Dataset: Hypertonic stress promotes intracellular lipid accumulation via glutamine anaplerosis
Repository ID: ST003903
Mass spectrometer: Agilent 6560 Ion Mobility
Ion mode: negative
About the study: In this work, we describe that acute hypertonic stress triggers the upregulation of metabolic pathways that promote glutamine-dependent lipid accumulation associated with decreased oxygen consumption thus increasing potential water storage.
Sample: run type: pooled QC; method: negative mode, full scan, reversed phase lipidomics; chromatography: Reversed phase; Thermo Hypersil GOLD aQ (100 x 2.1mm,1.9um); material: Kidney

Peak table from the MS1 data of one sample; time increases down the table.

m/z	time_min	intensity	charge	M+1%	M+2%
871.8479	16.55	1.2e4	-	-	-
1032.7993	16.55	1.1e4	-	-	-
1151.0724	16.55	8.2e3	-	-	-
481.0114	16.57	1.5e4	-	-	-
337.0085	16.57	1.5e4	-	-	-
1033.0652	16.57	9.8e3	-	-	-
285.2068	16.57	8.2e3	-	-	-
1133.0679	16.57	8.1e3	-	-	-
1165.0761	16.57	8.0e3	-	-	-
419.0148	16.58	1.6e4	-	-	-
327.0053	16.58	1.1e4	-	-	-
814.6683	16.58	8.7e3	-	-	-
1079.0687	16.58	8.4e3	-	-	-
802.5613	16.58	8.0e3	-	-	-
1175.0763	16.58	7.8e3	-	-	-
547.0195	16.60	1.6e4	-	-	-
873.8534	16.60	1.1e4	-	-	-
1005.0649	16.60	1.0e4	-	-	-
283.0177	16.60	9.1e3	-	-	-
644.9605	16.60	8.4e3	-	-	-
276.9968	16.62	1.5e4	-	-	-
801.0482	16.62	1.3e4	-	-	-
1065.8103	16.62	1.2e4	-	-	-
166.9940	16.62	9.1e3	-	-	-
1177.0721	16.62	7.9e3	-	-	-
743.0429	16.63	1.4e4	-	-	-
1013.7793	16.63	1.2e4	-	-	-
214.9958	16.63	9.4e3	-	-	-
239.0594	16.65	2.4e4	-	-	-
165.0407	16.65	1.6e4	-	-	-
313.0784	16.65	1.5e4	-	-	-
385.0113	16.65	1.5e4	-	-	-
1693.4185	16.65	1.4e4	1	106	-
966.7865	16.65	1.2e4	-	-	-
1004.7699	16.65	1.0e4	-	-	-
1394.9148	16.65	8.5e3	-	-	-
1151.0749	16.65	8.1e3	-	-	-
1183.0758	16.65	7.9e3	-	-	-
787.0469	16.67	1.3e4	-	-	-
321.0080	16.67	1.3e4	-	-	-
909.0581	16.67	1.2e4	-	-	-
787.7890	16.67	1.1e4	-	-	-
1203.0779	16.67	8.4e3	-	-	-
940.7702	16.68	2.3e4	1	64	-
569.0276	16.68	1.6e4	-	-	-
294.9983	16.68	1.4e4	-	-	-
255.0049	16.68	1.2e4	-	-	-
1139.0767	16.68	8.7e3	-	-	-
242.9878	16.70	1.4e4	-	-	-
1189.0790	16.70	9.5e3	-	-	-
229.0077	16.70	8.9e3	-	-	-
994.9370	16.70	8.4e3	-	-	-
1008.8001	16.72	2.3e4	1	71	-
619.6397	16.72	1.4e4	-	-	-
777.0456	16.72	1.4e4	-	-	-
220.9862	16.72	9.4e3	-	-	-
467.0170	16.73	1.6e4	-	-	-
363.0091	16.73	1.6e4	-	-	-
499.0201	16.73	1.6e4	-	-	-
541.0260	16.73	1.5e4	-	-	-
329.0049	16.73	1.3e4	-	-	-
993.0644	16.73	1.1e4	-	-	-
219.0037	16.73	9.6e3	-	-	-
1149.0761	16.73	8.7e3	-	-	-
1201.0824	16.73	8.6e3	-	-	-
1094.9310	16.75	1.4e4	-	-	-
264.9911	16.75	1.4e4	-	-	-
525.0248	16.77	1.4e4	-	-	-
631.0275	16.77	1.3e4	-	-	-
965.0623	16.77	1.1e4	-	-	-
1153.0766	16.77	8.0e3	-	-	-
407.0108	16.78	1.4e4	-	-	-
393.0102	16.78	1.3e4	-	-	-
1194.9237	16.78	1.3e4	-	-	-
282.9994	16.78	1.3e4	-	-	-
929.8886	16.78	1.1e4	-	-	-
1067.0703	16.78	9.4e3	-	-	-
1165.0727	16.78	8.1e3	-	-	-
299.0006	16.80	1.5e4	-	-	-
475.0194	16.80	1.4e4	-	-	-
799.0492	16.80	1.3e4	-	-	-
1369.9165	16.80	1.2e4	1	83	-
211.0001	16.80	9.2e3	-	-	-
234.9997	16.80	8.9e3	-	-	-
815.8199	16.80	8.4e3	-	-	-
230.9876	16.81	2.0e4	-	-	-
639.0356	16.81	1.5e4	-	-	-
595.0269	16.81	1.4e4	-	-	-
1344.9104	16.81	1.4e4	-	-	-
231.0036	16.81	1.3e4	-	-	-
335.0064	16.81	1.3e4	-	-	-
995.0641	16.81	1.1e4	-	-	-
279.0017	16.81	1.1e4	-	-	-
898.6898	16.81	9.2e3	-	-	-
1177.0768	16.81	8.3e3	-	-	-
431.0058	16.83	1.6e4	-	-	-
609.0311	16.83	1.5e4	-	-	-
719.0417	16.83	1.4e4	-	-	-
877.0547	16.83	1.2e4	-	-	-
1035.0673	16.83	1.0e4	-	-	-
1343.9014	16.83	9.4e3	-	-	-
1191.0789	16.83	7.7e3	-	-	-
317.0037	16.85	1.6e4	-	-	-
242.9912	16.85	1.6e4	-	-	-
725.0412	16.85	1.5e4	-	-	-
311.0037	16.85	1.1e4	-	-	-
369.0338	16.85	1.1e4	-	-	-
265.0084	16.85	1.0e4	-	-	-
1021.0668	16.85	9.9e3	-	-	-
1097.0743	16.85	8.7e3	-	-	-
845.8296	16.86	1.1e4	-	-	-
271.0032	16.86	1.1e4	-	-	-
555.0248	16.88	1.6e4	-	-	-
843.0526	16.88	1.2e4	-	-	-
1396.9340	16.88	9.9e3	-	-	-
220.9848	16.88	9.2e3	-	-	-
347.0078	16.90	1.2e4	-	-	-
266.9877	16.90	1.2e4	-	-	-
1115.0742	16.90	9.7e3	-	-	-
207.0041	16.90	9.1e3	-	-	-
1215.0830	16.90	7.7e3	-	-	-
239.0590	16.91	1.9e4	-	-	-
445.0144	16.91	1.7e4	-	-	-
395.0060	16.91	1.6e4	-	-	-
629.0324	16.91	1.5e4	-	-	-
313.0783	16.91	1.3e4	-	-	-
337.0100	16.91	1.3e4	-	-	-
243.0039	16.91	1.0e4	-	-	-
252.9910	16.91	9.7e3	-	-	-
1023.8076	16.91	9.6e3	-	-	-
435.0141	16.93	1.6e4	-	-	-
273.0089	16.93	1.6e4	-	-	-
495.0192	16.93	1.6e4	-	-	-
397.0133	16.93	1.5e4	-	-	-
245.0022	16.93	1.5e4	-	-	-
615.0317	16.93	1.4e4	-	-	-
673.0370	16.93	1.4e4	-	-	-
705.0401	16.93	1.4e4	-	-	-
343.0051	16.93	1.3e4	-	-	-
729.0420	16.93	1.3e4	-	-	-
855.0523	16.93	1.3e4	-	-	-
633.6527	16.93	1.3e4	-	-	-
891.0558	16.93	1.2e4	-	-	-
218.9878	16.93	1.1e4	-	-	-
997.7941	16.93	1.0e4	-	-	-
1395.9294	16.93	1.0e4	-	-	-
1131.0743	16.93	9.8e3	-	-	-
1205.0802	16.93	8.7e3	-	-	-
790.5510	16.93	8.5e3	-	-	-
1155.0781	16.93	8.1e3	-	-	-
427.0157	16.95	1.6e4	-	-	-
1294.9171	16.95	1.4e4	-	-	-
283.0036	16.95	1.4e4	-	-	-
229.1440	16.95	9.2e3	-	-	-
1161.0774	16.95	9.2e3	-	-	-
901.8890	16.95	8.3e3	-	-	-
331.0010	16.96	1.9e4	-	-	-
274.9990	16.96	1.4e4	-	-	-
327.0020	16.96	1.3e4	-	-	-
212.9977	16.96	1.1e4	-	-	-
991.0640	16.96	1.0e4	-	-	-
1063.0688	16.96	9.9e3	-	-	-
1191.0816	16.96	8.6e3	-	-	-
1207.0808	16.96	8.5e3	-	-	-
244.9915	16.98	2.0e4	-	-	-
641.0344	16.98	1.5e4	-	-	-
675.0378	16.98	1.5e4	-	-	-
857.0530	16.98	1.3e4	-	-	-
945.0593	16.98	1.1e4	-	-	-
259.1182	16.98	9.2e3	-	-	-
233.0035	16.98	9.0e3	-	-	-
1193.0782	16.98	8.2e3	-	-	-
1219.0862	16.98	7.9e3	-	-	-
1473.9792	16.98	7.8e3	-	-	-
1447.9631	17.00	2.1e4	1	99	-
369.0045	17.00	1.8e4	-	-	-
545.0234	17.00	1.5e4	-	-	-
254.9875	17.00	1.5e4	-	-	-
411.0138	17.00	1.4e4	-	-	-
266.9999	17.00	1.2e4	-	-	-
255.0063	17.00	1.1e4	-	-	-
251.0032	17.00	1.1e4	-	-	-
644.9618	17.00	1.0e4	-	-	-
1151.0767	17.00	7.9e3	-	-	-
194.9895	17.01	2.2e4	-	-	-
333.0089	17.01	1.6e4	-	-	-
292.9981	17.01	1.3e4	-	-	-
959.0614	17.01	1.1e4	-	-	-
1159.0753	17.01	8.5e3	-	-	-
245.0021	17.03	1.5e4	-	-	-
517.0211	17.03	1.4e4	-	-	-
605.0311	17.03	1.4e4	-	-	-
773.0453	17.03	1.4e4	-	-	-
992.8047	17.03	9.6e3	-	-	-
1167.0770	17.03	7.9e3	-	-	-
244.9858	17.05	1.8e4	-	-	-
515.0227	17.05	1.7e4	-	-	-
665.0367	17.05	1.5e4	-	-	-
533.0243	17.05	1.5e4	-	-	-
337.0044	17.05	1.4e4	-	-	-
